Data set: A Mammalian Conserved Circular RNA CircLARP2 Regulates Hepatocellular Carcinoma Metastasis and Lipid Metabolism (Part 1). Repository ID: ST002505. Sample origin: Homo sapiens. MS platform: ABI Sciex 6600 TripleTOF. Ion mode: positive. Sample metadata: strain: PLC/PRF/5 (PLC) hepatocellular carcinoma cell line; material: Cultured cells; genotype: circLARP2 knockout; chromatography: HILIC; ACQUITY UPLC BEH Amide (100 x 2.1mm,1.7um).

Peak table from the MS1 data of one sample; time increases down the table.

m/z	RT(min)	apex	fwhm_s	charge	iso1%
808.6200	13.66	4.2e6	7	1	49
617.5848	13.66	1.8e6	3	-	-
1213.8257	13.66	1.5e6	6	1	67
618.6170	13.68	2.1e7	7	1	42
830.7094	13.68	1.0e7	6	1	58
658.6486	13.68	5.9e6	7	1	47
600.6069	13.68	3.0e6	6	1	48
682.6108	13.68	2.2e6	7	1	53
669.4479	13.68	2.1e6	7	1	42
825.6900	13.68	2.1e6	13	-	-
1201.8263	13.68	1.7e6	6	1	76
653.4740	13.69	1.7e7	5	1	47
676.5497	13.69	1.3e7	6	1	40
636.6252	13.69	2.2e6	9	1	46
1234.0162	13.69	1.8e6	5	-	-
596.5964	13.69	1.5e6	7	1	44
1012.7054	13.70	3.5e6	6	1	61
1208.0005	13.70	3.0e6	5	1	100
1158.0584	13.70	2.5e6	4	1	75
393.2265	13.70	2.1e6	5	1	26
1179.8432	13.70	1.6e6	5	1	95
1064.7168	13.70	1.5e6	5	1	52
631.4921	13.72	1.9e7	6	1	43
890.6982	13.72	2.6e6	7	1	64
1133.0475	13.72	2.1e6	6	1	35
1058.7018	13.72	1.6e6	5	1	64
865.7033	13.72	1.6e6	5	-	-
537.5234	13.73	9.4e6	5	1	46
1019.8063	13.73	4.3e6	6	1	64
282.2786	13.73	3.3e6	15	1	22
555.5345	13.73	2.8e6	5	-	-
790.6680	13.73	1.9e6	8	-	-
818.6617	13.75	2.2e7	7	1	52
264.2681	13.75	2.0e7	6	1	22
803.7015	13.75	2.0e7	7	1	54
614.6225	13.75	1.8e7	5	1	45
650.6431	13.75	1.7e7	5	1	44
313.2731	13.75	1.6e7	6	1	22
563.5389	13.75	1.0e7	5	1	37
634.6118	13.75	8.2e6	5	1	51
